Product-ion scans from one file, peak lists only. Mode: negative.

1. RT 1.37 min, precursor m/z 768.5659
• m=253.2269 h=2
• m=277.2191 h=18
• m=279.2293 h=28
• m=280.2360 h=2
• m=281.2468 h=14
• m=311.2910 h=3
• m=506.3245 h=2
• m=508.3470 h=2
• m=686.4730 h=2
• m=712.5022 h=10
• m=716.5038 h=2
• m=716.5225 h=2
• m=718.5369 h=2
• m=718.5557 h=3
• m=768.5630 h=100

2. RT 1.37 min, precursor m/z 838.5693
• m=277.2093 h=6
• m=279.2289 h=5
• m=764.5235 h=100
• m=838.5601 h=4

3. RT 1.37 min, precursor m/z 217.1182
• m=59.0087 h=23
• m=59.0119 h=58
• m=61.9832 h=35
• m=61.9876 h=100
• m=71.0141 h=23
• m=77.0363 h=11
• m=83.0094 h=11
• m=85.0025 h=23
• m=100.0077 h=23
• m=109.0349 h=11
• m=114.9978 h=23
• m=121.0545 h=11
• m=127.0247 h=46
• m=144.9852 h=11

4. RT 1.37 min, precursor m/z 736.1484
• m=277.2138 h=95
• m=279.2288 h=100
• m=474.2603 h=7
• m=476.2698 h=5

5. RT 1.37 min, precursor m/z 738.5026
• m=277.2137 h=7
• m=279.2310 h=47
• m=281.2415 h=4
• m=738.5046 h=100

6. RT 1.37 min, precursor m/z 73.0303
• m=44.9986 h=100

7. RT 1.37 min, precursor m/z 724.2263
• m=275.1958 h=18
• m=277.2104 h=100
• m=278.2275 h=9
• m=279.2253 h=27
• m=281.2428 h=6
• m=464.3077 h=6
• m=667.4341 h=6
• m=696.4610 h=9

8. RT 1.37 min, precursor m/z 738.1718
• m=277.2172 h=33
• m=279.2344 h=100
• m=281.2496 h=20
• m=476.2764 h=5

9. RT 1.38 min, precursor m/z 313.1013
• m=44.9987 h=6
• m=59.0121 h=26
• m=71.0498 h=6
• m=87.0078 h=13
• m=91.0197 h=100
• m=123.9775 h=6
• m=126.8971 h=13
• m=146.0724 h=6
• m=146.0757 h=26
• m=173.9834 h=6
• m=201.1070 h=6
• m=217.1012 h=6
• m=217.1178 h=6
• m=253.2175 h=58
• m=256.2248 h=6
• m=267.2578 h=6
• m=295.2273 h=6

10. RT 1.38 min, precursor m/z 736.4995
• m=277.2137 h=34
• m=279.2287 h=36
• m=474.2602 h=2
• m=476.2697 h=2
• m=736.4891 h=100

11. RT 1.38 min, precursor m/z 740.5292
• m=277.2127 h=15
• m=279.2299 h=18
• m=280.2296 h=1
• m=281.2451 h=11
• m=283.2581 h=4
• m=478.2907 h=1
• m=480.3026 h=1
• m=740.5237 h=100

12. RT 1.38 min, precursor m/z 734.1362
• m=277.2033 h=14
• m=277.2150 h=100
• m=279.2276 h=4
• m=474.2552 h=4

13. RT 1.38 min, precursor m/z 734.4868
• m=277.2137 h=98
• m=474.2571 h=6
• m=734.4763 h=100

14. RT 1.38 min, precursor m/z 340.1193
• m=61.9867 h=100

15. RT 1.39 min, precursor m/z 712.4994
• m=253.2130 h=16
• m=255.2263 h=14
• m=277.2114 h=42
• m=279.2310 h=18
• m=452.2687 h=3
• m=712.4910 h=100

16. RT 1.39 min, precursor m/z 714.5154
• m=253.2130 h=12
• m=255.2285 h=9
• m=279.2310 h=30
• m=281.2438 h=7
• m=452.2747 h=2
• m=714.5073 h=100

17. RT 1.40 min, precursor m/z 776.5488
• m=253.2157 h=5
• m=702.5233 h=100
• m=702.5455 h=32
• m=713.4913 h=23
• m=713.5287 h=13
• m=715.5239 h=5
• m=716.5113 h=25
• m=716.5752 h=8
• m=776.5457 h=11

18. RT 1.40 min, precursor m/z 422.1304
• m=59.0132 h=5
• m=61.9878 h=100
• m=130.0313 h=8
• m=277.1181 h=60

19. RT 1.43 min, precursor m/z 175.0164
• m=67.0268 h=21
• m=68.9914 h=15
• m=71.0091 h=6
• m=79.9546 h=100
• m=80.9626 h=47
• m=98.9551 h=6
• m=106.9729 h=6
• m=138.9289 h=12
• m=156.9424 h=6

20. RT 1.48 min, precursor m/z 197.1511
• m=53.0029 h=6
• m=59.0108 h=100
• m=61.9843 h=7
• m=68.9928 h=7
• m=72.9867 h=6
• m=81.9671 h=7
• m=96.9558 h=7
• m=104.0106 h=6
• m=119.0072 h=7
• m=119.0163 h=29
• m=130.9877 h=6
• m=166.0095 h=6
• m=180.0116 h=15

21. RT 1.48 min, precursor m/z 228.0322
• m=41.9982 h=4
• m=59.0119 h=4
• m=61.9876 h=19
• m=79.9549 h=100
• m=80.9604 h=39
• m=87.0050 h=6
• m=106.9718 h=4
• m=106.9791 h=26
• m=120.0425 h=10
• m=162.0475 h=4
• m=228.0297 h=40

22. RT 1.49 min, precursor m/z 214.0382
• m=59.0121 h=5
• m=65.9964 h=12
• m=68.0118 h=100
• m=71.0120 h=9
• m=87.0066 h=7
• m=105.0165 h=14

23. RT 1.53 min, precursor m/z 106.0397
• m=45.9912 h=100

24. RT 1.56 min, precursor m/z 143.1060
• m=41.0014 h=100
• m=56.9778 h=87
• m=97.0348 h=87

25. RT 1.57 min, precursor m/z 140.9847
• m=44.9970 h=5
• m=59.0134 h=100

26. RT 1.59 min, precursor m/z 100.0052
• m=44.9986 h=18
• m=56.0108 h=11
• m=72.9904 h=100

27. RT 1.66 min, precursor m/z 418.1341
• m=61.9845 h=100

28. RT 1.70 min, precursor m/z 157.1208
• m=41.9964 h=5
• m=59.0119 h=100

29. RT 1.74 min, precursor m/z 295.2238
• m=59.0087 h=100
• m=96.9572 h=20
• m=151.1083 h=20
• m=165.0060 h=17
• m=185.0497 h=40
• m=190.0568 h=20
• m=199.1592 h=40
• m=209.1374 h=20
• m=265.1532 h=17
• m=277.2081 h=100

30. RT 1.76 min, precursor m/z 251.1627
• m=45.9923 h=11
• m=59.0131 h=26
• m=61.9855 h=100
• m=76.9700 h=11
• m=96.9561 h=26
• m=131.0202 h=11
• m=155.1015 h=13
• m=166.0660 h=11
• m=193.0555 h=11
• m=223.1332 h=13
• m=235.1098 h=13

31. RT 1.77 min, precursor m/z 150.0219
• m=79.9538 h=100
• m=80.9619 h=22

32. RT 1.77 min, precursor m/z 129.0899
• m=40.9996 h=49
• m=55.0177 h=100

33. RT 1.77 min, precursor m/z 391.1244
• m=59.0121 h=20
• m=61.9867 h=100
• m=255.2263 h=8

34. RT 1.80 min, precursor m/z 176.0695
• m=41.9991 h=5
• m=59.0131 h=8
• m=87.0051 h=39
• m=107.0460 h=5
• m=133.0498 h=100
• m=134.0567 h=15

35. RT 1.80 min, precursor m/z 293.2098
• m=59.0121 h=4
• m=61.9878 h=4
• m=72.9917 h=45
• m=96.9575 h=47
• m=100.0024 h=4
• m=135.0284 h=6
• m=192.1132 h=4
• m=218.0904 h=4
• m=220.1423 h=34
• m=221.1489 h=100
• m=236.1028 h=75
• m=275.1922 h=7

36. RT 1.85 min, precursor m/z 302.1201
• m=45.9911 h=10
• m=57.9699 h=20
• m=57.9742 h=100
• m=59.0118 h=10
• m=87.0401 h=8
• m=112.0483 h=10
• m=230.1698 h=8
• m=242.1086 h=10
• m=286.1314 h=8

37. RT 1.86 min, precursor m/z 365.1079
• m=61.9855 h=100

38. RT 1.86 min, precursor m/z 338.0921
• m=57.9733 h=100
• m=59.0099 h=19
• m=60.0154 h=6
• m=61.9921 h=12
• m=242.2233 h=12
• m=282.0536 h=5

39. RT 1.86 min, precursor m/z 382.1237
• m=61.9866 h=100

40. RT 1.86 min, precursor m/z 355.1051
• m=59.0154 h=100
• m=61.9868 h=55
• m=130.0393 h=7
• m=146.0859 h=11
• m=253.0007 h=15
• m=277.1200 h=11
• m=309.3101 h=11

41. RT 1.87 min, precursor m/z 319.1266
• m=44.0196 h=9
• m=59.0120 h=31
• m=70.0257 h=21
• m=70.0328 h=21
• m=77.0464 h=9
• m=111.0515 h=9
• m=125.0938 h=9
• m=129.0682 h=21
• m=146.0773 h=100
• m=150.8880 h=9
• m=171.1358 h=21
• m=189.0798 h=9
• m=206.0613 h=9
• m=217.1176 h=31
• m=227.2048 h=10
• m=243.1303 h=9
• m=277.1155 h=10

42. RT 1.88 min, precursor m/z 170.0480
• m=58.0332 h=43
• m=65.9939 h=49
• m=73.0264 h=100
• m=79.9550 h=49

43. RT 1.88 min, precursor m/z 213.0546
• m=40.0182 h=20
• m=80.0128 h=5
• m=83.0199 h=5
• m=98.0214 h=100

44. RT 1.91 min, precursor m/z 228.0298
• m=61.9891 h=100
• m=79.9578 h=14
• m=80.9646 h=16

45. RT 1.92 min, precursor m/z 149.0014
• m=41.0131 h=23
• m=59.0110 h=48
• m=77.0390 h=5
• m=79.9538 h=100
• m=80.9644 h=58
• m=94.9742 h=12
• m=106.9779 h=12

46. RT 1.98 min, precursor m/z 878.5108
• m=59.0109 h=7
• m=89.0242 h=22
• m=96.9574 h=8
• m=117.0169 h=100
• m=161.0029 h=31
• m=189.0007 h=75
• m=688.4884 h=21

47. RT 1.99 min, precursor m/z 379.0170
• m=59.0110 h=41
• m=71.0107 h=9
• m=89.0216 h=100
• m=117.0170 h=50

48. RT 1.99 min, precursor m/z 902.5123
• m=59.0120 h=5
• m=89.0216 h=22
• m=117.0170 h=77
• m=161.0066 h=33
• m=189.0008 h=100
• m=712.4870 h=21
• m=712.5132 h=12
• m=770.5514 h=5

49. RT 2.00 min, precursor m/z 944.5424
• m=117.0185 h=12
• m=188.9970 h=9
• m=669.4426 h=32
• m=740.5228 h=100
• m=754.4506 h=7
• m=814.5558 h=12

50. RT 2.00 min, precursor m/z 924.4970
• m=89.0176 h=4
• m=89.0216 h=12
• m=117.0139 h=100
• m=161.0066 h=8
• m=188.9969 h=46
• m=720.5125 h=4
• m=734.4570 h=31
• m=734.4722 h=33
• m=752.4710 h=4

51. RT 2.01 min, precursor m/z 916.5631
• m=59.0121 h=6
• m=89.0243 h=27
• m=117.0156 h=83
• m=135.0252 h=5
• m=161.0085 h=9
• m=189.0048 h=100
• m=726.5287 h=6
• m=740.5157 h=5

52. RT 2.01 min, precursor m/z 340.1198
• m=61.9854 h=100

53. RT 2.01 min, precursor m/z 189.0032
• m=59.0121 h=100
• m=71.0119 h=7
• m=89.0203 h=5

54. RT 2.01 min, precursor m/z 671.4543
• m=96.9657 h=5
• m=152.9892 h=12
• m=253.2172 h=12
• m=279.2308 h=12
• m=389.1938 h=6
• m=389.2076 h=18
• m=391.2141 h=36
• m=409.2411 h=12
• m=415.2231 h=24
• m=417.2354 h=12
• m=481.2424 h=6
• m=671.4583 h=100

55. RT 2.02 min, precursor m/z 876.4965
• m=59.0098 h=7
• m=89.0202 h=36
• m=96.9588 h=14
• m=117.0154 h=100
• m=141.0144 h=6
• m=161.0029 h=21
• m=189.0026 h=80
• m=255.2171 h=7
• m=562.2242 h=6
• m=672.4476 h=14
• m=673.4703 h=29
• m=686.4651 h=21
• m=697.3890 h=6
• m=711.4683 h=7
• m=728.5673 h=14
• m=739.5070 h=7
• m=744.5327 h=43
• m=766.5253 h=7
• m=818.5723 h=7
• m=818.5884 h=7

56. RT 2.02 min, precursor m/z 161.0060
• m=59.0121 h=100
• m=71.0096 h=9

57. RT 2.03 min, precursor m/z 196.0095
• m=41.9973 h=14
• m=153.0031 h=100
• m=196.0064 h=11

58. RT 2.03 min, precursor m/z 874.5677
• m=117.0154 h=8
• m=671.4625 h=26
• m=671.4843 h=15
• m=726.5432 h=11
• m=742.5323 h=100
• m=744.5562 h=8
• m=856.4857 h=8

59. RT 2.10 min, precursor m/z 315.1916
• m=43.0172 h=15
• m=43.0200 h=21
• m=59.0099 h=5
• m=87.0078 h=5
• m=113.0237 h=4
• m=119.0825 h=21
• m=124.9699 h=21
• m=208.9738 h=4
• m=223.0306 h=15
• m=248.9778 h=4
• m=253.2174 h=15
• m=255.2285 h=100
• m=271.2035 h=15
• m=279.2263 h=5
• m=297.2411 h=30
• m=313.2387 h=15

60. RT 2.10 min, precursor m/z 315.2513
• m=59.0110 h=6
• m=72.9929 h=9
• m=91.0197 h=6
• m=223.0327 h=13
• m=253.2151 h=13
• m=255.2284 h=99
• m=279.2262 h=6
• m=297.2338 h=13
• m=313.2238 h=6
• m=315.2533 h=100
